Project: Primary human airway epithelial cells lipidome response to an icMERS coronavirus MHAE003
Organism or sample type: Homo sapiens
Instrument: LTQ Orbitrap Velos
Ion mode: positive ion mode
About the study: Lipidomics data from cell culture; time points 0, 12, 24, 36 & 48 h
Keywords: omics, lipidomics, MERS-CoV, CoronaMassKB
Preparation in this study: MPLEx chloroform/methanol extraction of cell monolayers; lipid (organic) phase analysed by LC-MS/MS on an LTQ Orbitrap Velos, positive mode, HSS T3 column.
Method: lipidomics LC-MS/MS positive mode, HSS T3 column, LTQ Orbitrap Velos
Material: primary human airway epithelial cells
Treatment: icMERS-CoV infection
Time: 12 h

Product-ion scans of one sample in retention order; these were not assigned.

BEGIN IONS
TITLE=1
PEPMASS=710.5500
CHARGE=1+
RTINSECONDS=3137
184.1375 100
185.1254 48
186.1060 45
187.0834 10
569.7200 3
651.6490 3
END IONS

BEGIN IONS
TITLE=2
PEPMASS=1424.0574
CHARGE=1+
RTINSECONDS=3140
706.7371 100
707.7522 33
716.7938 2
718.0358 11
718.7628 100
719.7428 36
720.7549 15
721.7335 5
732.7589 15
733.7522 6
889.8153 6
890.8629 3
901.8148 8
902.8662 3
1365.3677 5
1366.3826 4
END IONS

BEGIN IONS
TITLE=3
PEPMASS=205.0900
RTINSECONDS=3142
60.9530 5
70.9849 6
122.0622 13
143.1259 3
148.0063 23
149.0693 100
159.1808 15
163.2133 45
164.0847 27
182.7797 19
185.1022 8
187.1254 70
193.0538 4
END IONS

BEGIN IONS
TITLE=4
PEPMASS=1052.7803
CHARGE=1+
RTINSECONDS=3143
227.2395 100
228.0448 5
283.3428 19
312.2447 14
381.3878 2
443.3514 11
450.3722 3
465.4940 4
468.4832 2
469.5207 4
487.5755 6
531.6400 3
553.6367 2
571.6112 11
589.7711 3
615.5928 7
645.6960 2
725.6979 2
753.8263 2
769.7515 5
809.9990 2
922.9098 2
995.1605 3
1017.1320 3
1018.0518 3
1021.0165 9
1033.9199 3
1035.0420 20
1036.1284 34
END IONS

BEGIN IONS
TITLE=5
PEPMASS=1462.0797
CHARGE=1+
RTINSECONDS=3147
706.7647 86
720.7985 14
730.7679 7
732.8011 7
746.8046 2
756.7887 100
757.7076 3
770.8018 13
889.8425 5
939.9044 8
1403.5070 5
END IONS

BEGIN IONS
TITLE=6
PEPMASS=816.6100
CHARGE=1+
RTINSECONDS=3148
184.1575 66
475.4051 3
476.4799 2
478.4702 2
561.6975 3
629.7645 8
630.8291 20
631.7787 100
632.9579 2
675.8560 3
731.6731 3
757.8317 2
758.7979 2
798.8608 10
END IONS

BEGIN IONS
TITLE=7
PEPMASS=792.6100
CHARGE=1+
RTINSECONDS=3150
184.2116 32
233.2826 2
522.6868 10
534.3003 2
573.7089 2
603.8054 3
604.8379 9
605.8079 39
607.0117 24
607.8081 100
608.8598 6
609.7889 8
616.7698 4
618.6429 3
634.5173 3
644.6804 2
647.6895 3
651.6854 15
680.8190 3
681.8960 2
687.8660 3
706.9994 5
707.8230 10
733.2137 6
733.9156 21
734.8412 10
756.7766 2
757.8331 5
759.0000 3
760.7535 2
774.1700 2
774.9413 43
776.0747 6
END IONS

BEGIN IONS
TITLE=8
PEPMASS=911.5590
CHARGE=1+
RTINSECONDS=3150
283.0943 49
283.7107 4
629.7681 27
650.7839 4
651.7268 100
652.4207 3
669.7575 6
END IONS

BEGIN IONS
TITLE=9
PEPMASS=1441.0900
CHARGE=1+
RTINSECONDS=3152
706.7806 53
707.8091 89
708.7676 58
709.8147 9
720.8120 7
721.8103 13
722.8088 9
732.8155 53
733.8045 100
734.8181 67
735.8608 11
746.8884 8
747.8098 13
748.8862 9
890.0444 2
890.9131 5
891.9481 4
915.9607 2
916.9431 6
917.9148 5
1381.4370 8
1382.4933 3
END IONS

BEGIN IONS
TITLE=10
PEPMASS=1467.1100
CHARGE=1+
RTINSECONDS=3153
732.8009 56
733.7747 100
734.7533 72
735.7510 10
746.7844 9
747.7991 17
748.7764 11
915.7948 3
916.8615 6
917.8640 6
1407.4280 5
END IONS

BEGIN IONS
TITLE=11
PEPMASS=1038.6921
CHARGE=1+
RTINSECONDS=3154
271.2883 3
380.4017 2
429.3641 2
453.3087 2
516.7855 4
534.8092 25
552.7352 8
563.8429 3
576.0396 2
678.9841 3
696.8531 5
714.2203 5
782.8018 4
801.0798 2
805.9495 5
820.0046 3
838.2260 5
859.0012 12
876.9888 11
923.8662 4
991.0509 4
1007.1389 57
1008.3584 3
1021.0675 100
1021.8810 2
1029.9972 2
END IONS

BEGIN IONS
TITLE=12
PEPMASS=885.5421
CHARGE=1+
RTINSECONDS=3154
283.0648 34
603.7007 16
625.7291 100
626.6607 2
643.7345 3
END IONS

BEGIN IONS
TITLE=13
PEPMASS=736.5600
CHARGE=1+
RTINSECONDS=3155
124.9998 3
184.0732 100
185.0768 43
186.0775 46
187.0811 10
188.0817 2
736.5710 3
END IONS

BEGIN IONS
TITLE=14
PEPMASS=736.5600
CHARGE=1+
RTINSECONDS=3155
184.0938 100
185.0471 50
186.1166 54
187.1058 12
188.1061 2
595.7285 13
693.6362 16
718.8662 3
END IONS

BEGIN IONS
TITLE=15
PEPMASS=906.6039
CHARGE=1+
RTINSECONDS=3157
282.2775 21
287.1347 64
294.3672 19
309.2880 28
320.2517 31
321.2541 17
330.3414 49
332.2214 20
341.2535 23
429.2823 25
447.5367 19
553.7672 21
570.5719 64
582.5748 24
587.5511 27
591.8403 26
596.4117 24
601.6681 23
681.4105 22
688.6149 40
707.7882 26
722.2026 20
732.7537 19
738.7817 21
768.8406 24
784.9944 20
807.2201 25
830.9905 30
848.7225 41
863.8403 25
872.7709 73
874.8800 39
888.0055 50
889.0441 100
889.9819 54
897.7893 24
END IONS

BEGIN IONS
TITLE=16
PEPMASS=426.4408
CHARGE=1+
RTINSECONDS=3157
72.9528 16
123.9033 43
126.0948 15
138.1770 15
199.1865 18
243.2549 24
257.2959 25
265.1122 18
268.7536 25
284.3527 19
286.7010 18
302.2954 23
303.7834 25
319.1237 15
336.3472 31
339.7117 23
342.3438 43
348.4291 25
373.8979 42
380.6571 13
392.7914 22
396.6776 100
398.8305 69
404.7723 14
410.4206 14
END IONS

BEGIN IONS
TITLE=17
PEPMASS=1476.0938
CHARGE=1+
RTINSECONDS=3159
706.7507 4
732.7433 88
733.7380 3
744.7553 100
746.7700 12
758.7897 11
770.7719 4
915.9337 6
927.8282 6
1109.9471 2
1417.3849 5
END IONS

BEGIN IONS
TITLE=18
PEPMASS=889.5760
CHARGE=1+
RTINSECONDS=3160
488.7259 3
529.5751 2
536.0704 3
552.0070 2
583.7164 3
598.6558 2
605.6467 7
610.7299 4
629.8272 100
630.6982 3
633.7275 4
647.8396 4
704.9366 4
706.7067 28
732.8695 5
733.9048 11
734.8719 3
757.1085 14
757.8882 15
758.8513 58
759.8992 3
772.7778 3
787.9771 2
788.7803 3
805.1036 3
817.1498 2
830.9270 3
831.9187 4
844.1125 6
844.8448 4
853.9891 4
854.8085 3
858.3508 2
872.0264 27
872.8982 3
END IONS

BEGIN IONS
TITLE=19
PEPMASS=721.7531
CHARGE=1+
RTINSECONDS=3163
97.0983 3
184.0731 100
185.0766 16
186.0782 5
198.0889 7
246.1684 3
348.4042 3
361.6886 3
368.3879 13
396.2648 4
465.4535 3
472.9898 3
475.3506 3
506.9433 3
545.9359 4
571.1022 3
576.1651 3
END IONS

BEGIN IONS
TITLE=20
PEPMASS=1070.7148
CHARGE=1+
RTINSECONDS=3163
566.7451 15
584.7756 100
585.4667 3
746.7482 39
756.7000 3
757.8916 4
908.3076 7
908.9598 37
1053.0958 4
END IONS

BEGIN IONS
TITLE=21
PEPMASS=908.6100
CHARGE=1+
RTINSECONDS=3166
292.2645 4
309.3858 6
322.3592 4
332.3361 4
500.2699 5
547.3821 5
569.7279 4
584.7953 100
585.8129 5
589.8458 4
603.8124 38
604.7205 5
607.5182 5
632.6145 4
647.8160 3
653.8293 7
657.6636 3
669.7815 3
715.5873 4
723.5526 5
732.9561 7
746.9106 19
828.2188 3
829.1393 4
837.1489 6
837.9747 4
845.1980 5
848.8655 6
850.9604 9
863.2373 6
863.9495 4
873.0065 4
873.8539 5
876.9823 9
891.0240 26
891.9540 9
END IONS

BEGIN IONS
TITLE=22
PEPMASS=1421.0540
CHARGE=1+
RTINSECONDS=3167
688.8033 9
689.8145 14
690.8567 100
691.7076 5
703.9525 2
704.8046 15
706.9138 3
716.9601 2
732.7897 78
733.8375 15
734.9048 6
746.8243 13
747.8137 3
873.9601 3
915.8923 11
916.9943 3
1362.9636 2
1363.6315 7
END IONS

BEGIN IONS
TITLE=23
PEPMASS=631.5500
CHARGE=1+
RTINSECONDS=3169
145.1282 18
151.1684 15
159.1886 13
179.1978 17
201.2138 14
202.2325 13
211.2672 16
216.2122 36
261.3113 16
286.3458 19
519.6561 18
557.8627 50
571.8308 13
573.6515 27
575.7831 21
613.8300 100
END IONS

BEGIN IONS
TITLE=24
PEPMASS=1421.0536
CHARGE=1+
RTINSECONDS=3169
451.3608 3
480.7773 2
483.4779 2
687.6186 5
688.8334 75
689.8248 42
690.8469 7
702.7047 9
703.8738 8
714.9088 3
732.7974 100
733.8529 31
746.8608 16
747.9149 10
773.7126 2
812.7875 4
872.1299 3
873.1885 3
900.9626 3
902.0204 3
915.9376 5
917.2600 3
926.6400 4
1361.4915 4
1362.3687 5
1368.7468 2
END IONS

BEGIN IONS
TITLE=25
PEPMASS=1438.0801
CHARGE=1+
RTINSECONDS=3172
705.9841 6
706.7840 89
707.7227 3
720.7833 11
731.8463 2
732.7841 100
733.6562 3
746.8206 18
889.7616 5
915.8700 9
1379.4460 6
END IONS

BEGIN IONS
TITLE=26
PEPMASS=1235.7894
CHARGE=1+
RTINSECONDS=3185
302.9645 29
322.7464 23
356.9270 30
358.7168 18
429.0939 27
519.1009 40
573.4634 19
635.0212 38
651.6954 40
720.9601 21
724.5556 31
735.4440 37
758.7917 38
783.7173 42
883.0621 20
923.9497 77
942.6495 42
945.1432 57
949.3940 25
1007.0875 44
1028.1337 24
1057.4343 27
1112.8015 63
1121.3054 22
1122.0699 43
1163.8293 32
1177.6071 29
1178.4812 43
1180.1666 24
1181.8875 25
1182.6316 51
1200.4308 31
1218.0635 56
1218.7190 25
1219.5957 100
1225.7251 25
END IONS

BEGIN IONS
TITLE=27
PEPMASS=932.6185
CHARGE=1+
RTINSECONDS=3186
267.3275 14
309.3672 10
311.3892 17
353.4160 11
356.2318 13
493.6932 14
514.5553 14
560.0033 20
565.6445 11
585.7003 12
601.6833 13
603.6459 18
605.8292 19
608.7377 16
732.8942 43
733.9221 43
734.9973 11
738.5403 11
749.9534 10
754.8641 22
755.8313 21
763.8773 19
813.8943 25
833.0171 11
834.9426 11
871.2328 11
872.8290 33
875.0355 11
888.0363 26
890.1530 22
898.0553 24
901.0465 17
902.2271 26
914.0854 19
915.0559 100
915.9265 56
END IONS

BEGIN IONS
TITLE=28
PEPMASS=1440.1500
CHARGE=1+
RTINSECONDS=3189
705.8318 30
706.8308 69
707.7979 54
708.7919 10
720.8065 6
721.7938 5
732.7660 60
733.7668 100
734.7747 53
735.7625 7
746.8109 7
747.7987 11
748.8099 5
890.0342 3
890.9642 2
915.9125 33
916.9115 73
917.8867 63
918.8250 14
1380.3862 4
END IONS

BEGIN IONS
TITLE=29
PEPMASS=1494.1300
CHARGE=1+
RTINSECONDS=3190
732.8440 41
733.8328 84
734.8016 87
735.7914 43
736.8666 7
746.8209 6
747.8616 12
748.8677 14
749.9261 6
758.8789 35
759.8307 89
760.8188 100
761.8126 52
762.8231 8
772.8098 6
773.8508 12
774.8436 13
775.8494 7
916.8802 5
917.9052 5
918.9326 4
942.8967 3
943.9120 7
944.9531 4
1433.7068 2
1434.4722 14
1435.5272 4
END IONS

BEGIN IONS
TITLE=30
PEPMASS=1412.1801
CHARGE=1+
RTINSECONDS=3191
705.8774 78
706.8541 100
707.8406 25
719.9114 3
720.8726 5
888.9187 33
889.9421 60
890.9353 21
END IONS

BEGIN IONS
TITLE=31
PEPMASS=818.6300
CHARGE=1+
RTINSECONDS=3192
184.1534 57
185.2230 22
261.9245 3
422.6845 5
469.5323 4
518.5175 23
523.5920 3
534.4752 4
535.8417 6
536.4717 4
558.8254 15
560.5884 5
562.6133 6
564.4608 12
573.9248 6
584.7283 4
611.8695 5
630.8506 4
631.7961 31
632.9628 13
633.8928 60
635.4547 3
670.0887 5
677.6798 8
727.1810 3
732.9586 17
733.8290 100
747.2023 13
747.9862 11
758.8820 20
759.7976 4
760.8527 26
774.0063 5
774.8289 5
800.9452 33
801.8396 18
END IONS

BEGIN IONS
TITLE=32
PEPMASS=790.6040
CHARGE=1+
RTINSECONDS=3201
603.8110 13
604.7881 15
605.7867 100
606.6566 3
732.8042 67
772.8021 4
END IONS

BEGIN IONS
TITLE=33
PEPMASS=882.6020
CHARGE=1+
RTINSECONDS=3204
104.1071 31
179.8500 4
184.0732 28
204.1391 4
216.9163 5
227.0731 4
228.1018 7
299.1268 4
308.0655 100
373.6849 5
476.3064 7
497.2386 4
501.9478 5
504.3452 4
527.6818 5
535.3907 5
628.8708 4
851.3253 5
END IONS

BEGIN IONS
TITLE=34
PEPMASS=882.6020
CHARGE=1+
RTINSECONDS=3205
308.1544 100
309.2507 3
324.3723 5
361.4464 5
476.4935 5
504.5064 17
515.5294 3
544.5801 9
555.8514 4
559.7485 3
561.8199 3
586.8565 5
603.7539 3
615.7528 3
616.6492 5
625.9268 4
627.7025 9
628.4844 8
655.7030 3
696.9429 3
697.7274 20
698.6084 5
729.9153 4
732.8459 3
733.7454 6
741.4866 3
800.7054 3
802.1627 3
822.8224 22
825.0854 9
830.0804 3
847.7661 3
848.9036 3
850.7871 11
864.9066 24
865.9990 10
END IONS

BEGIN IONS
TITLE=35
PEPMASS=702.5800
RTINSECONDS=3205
184.1594 8
520.8392 3
521.6728 4
522.7449 10
540.7482 5
561.8102 22
684.8080 100
685.7960 3
END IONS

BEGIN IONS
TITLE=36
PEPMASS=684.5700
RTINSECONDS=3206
252.2684 7
253.2718 8
264.2686 99
265.2719 100
266.2750 31
282.2791 8
283.2823 8
284.2855 3
359.0269 2
429.0883 2
491.5023 3
492.5062 4
502.4985 3
503.5005 6
504.5058 12
505.5164 4
506.5197 7
520.5081 2
521.5120 5
522.5155 10
684.5692 18
END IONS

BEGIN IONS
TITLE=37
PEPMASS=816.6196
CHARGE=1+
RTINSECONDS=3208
184.1461 53
185.1458 3
629.9050 5
630.8105 10
631.8107 100
632.7217 5
757.7932 2
758.9023 41
END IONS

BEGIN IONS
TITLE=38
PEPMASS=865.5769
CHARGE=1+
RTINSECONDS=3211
605.6852 4
679.9124 2
732.8451 13
733.8148 32
734.7726 100
735.7281 2
END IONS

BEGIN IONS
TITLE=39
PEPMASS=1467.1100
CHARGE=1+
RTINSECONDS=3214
706.7317 2
707.8322 3
732.7919 53
733.7985 100
734.7958 70
735.8242 14
746.8193 8
747.8229 15
748.8179 10
758.8719 2
759.8030 4
760.8464 2
915.9426 3
916.9324 5
917.8921 6
1407.3472 6
1408.3792 2
END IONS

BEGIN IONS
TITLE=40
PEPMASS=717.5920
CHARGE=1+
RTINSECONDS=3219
184.1081 100
575.7115 3
576.7698 3
699.8223 16
END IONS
